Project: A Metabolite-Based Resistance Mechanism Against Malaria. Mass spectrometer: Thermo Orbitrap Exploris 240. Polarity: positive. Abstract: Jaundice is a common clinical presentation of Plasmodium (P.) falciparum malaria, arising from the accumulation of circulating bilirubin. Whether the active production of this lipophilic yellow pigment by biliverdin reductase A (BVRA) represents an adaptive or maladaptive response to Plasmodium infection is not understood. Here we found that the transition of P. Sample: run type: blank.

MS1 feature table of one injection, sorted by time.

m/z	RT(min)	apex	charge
86.084	1.43	5.2e4	-
109.076	1.43	5.2e4	-
210.110	1.43	5.2e4	-
360.327	1.43	4.9e4	-
614.482	1.43	3.6e4	-
151.098	1.43	3.2e4	-
600.467	1.43	3.1e4	1
96.055	1.43	2.8e4	-
135.079	1.43	2.7e4	-
84.055	1.43	2.6e4	-
230.247	1.43	2.4e4	-
102.074	1.43	2.3e4	-
652.410	1.43	2.2e4	-
296.258	1.43	2.2e4	-
155.154	1.43	2.1e4	-
527.434	1.43	2.1e4	-
121.063	1.43	2.1e4	-
152.082	1.43	2.0e4	-
144.076	1.43	1.9e4	-
107.060	1.43	1.8e4	-
367.268	1.43	1.8e4	-
524.360	1.43	1.8e4	-
454.373	1.43	1.7e4	-
327.217	1.43	1.7e4	-
100.039	1.43	1.6e4	-
356.264	1.43	1.6e4	-
328.195	1.43	1.5e4	-
397.378	1.43	1.5e4	-
546.373	1.43	1.5e4	-
410.274	1.43	1.5e4	-
310.202	1.43	1.3e4	-
541.449	1.43	1.2e4	-
374.290	1.43	1.1e4	-
396.331	1.43	1.1e4	-
193.143	1.43	1.0e4	-
182.190	1.45	7.6e4	-
141.958	1.45	4.7e4	-
335.119	1.45	3.2e4	-
338.253	1.45	2.6e4	-
209.138	1.45	2.3e4	-
253.164	1.45	1.6e4	-
452.357	1.45	1.4e4	-
322.185	1.45	1.1e4	-
217.104	1.46	7.6e4	-
233.078	1.46	4.7e4	-
133.086	1.46	4.7e4	-
177.112	1.46	3.4e4	-
283.190	1.46	3.4e4	-
74.097	1.46	2.3e4	-
395.356	1.46	2.1e4	-
628.498	1.46	1.9e4	-
223.154	1.46	1.8e4	-
342.212	1.46	1.6e4	-
350.217	1.46	1.5e4	-
268.211	1.46	1.3e4	-
498.399	1.46	1.3e4	-
328.248	1.46	9.8e3	-
326.377	1.48	3.4e4	-
170.092	1.48	2.3e4	-
392.373	1.48	2.2e4	-
296.243	1.48	2.2e4	-
257.222	1.48	2.1e4	-
352.320	1.48	1.9e4	-
466.409	1.48	1.8e4	-
426.269	1.48	1.6e4	-
352.305	1.48	1.6e4	-
480.352	1.48	1.4e4	-
228.007	1.48	1.3e4	-
112.050	1.48	1.2e4	-
126.066	1.48	1.2e4	-
500.378	1.48	1.0e4	-
149.082	1.49	5.4e4	-
364.232	1.49	2.8e4	-
268.175	1.49	2.5e4	-
345.285	1.49	1.9e4	-
318.190	1.49	1.8e4	-
365.345	1.49	1.7e4	-
192.976	1.49	1.3e4	-
141.066	1.49	1.3e4	-
254.196	1.49	1.3e4	-
252.188	1.49	1.3e4	-
238.143	1.51	2.8e4	-
469.392	1.51	2.2e4	-
300.228	1.51	2.2e4	-
190.957	1.51	2.1e4	-
74.098	1.51	1.7e4	-
320.206	1.51	1.7e4	-
420.258	1.51	1.4e4	-
480.425	1.51	1.3e4	-
223.988	1.53	9.0e4	-
497.423	1.53	1.6e4	-
494.811	1.53	1.6e4	-
408.259	1.53	1.5e4	-
337.314	1.53	1.5e4	-
284.331	1.53	1.3e4	-
376.268	1.53	1.2e4	-
305.222	1.53	1.1e4	-
399.250	1.53	9.5e3	-
94.065	1.54	7.2e4	-
404.311	1.54	5.0e4	-
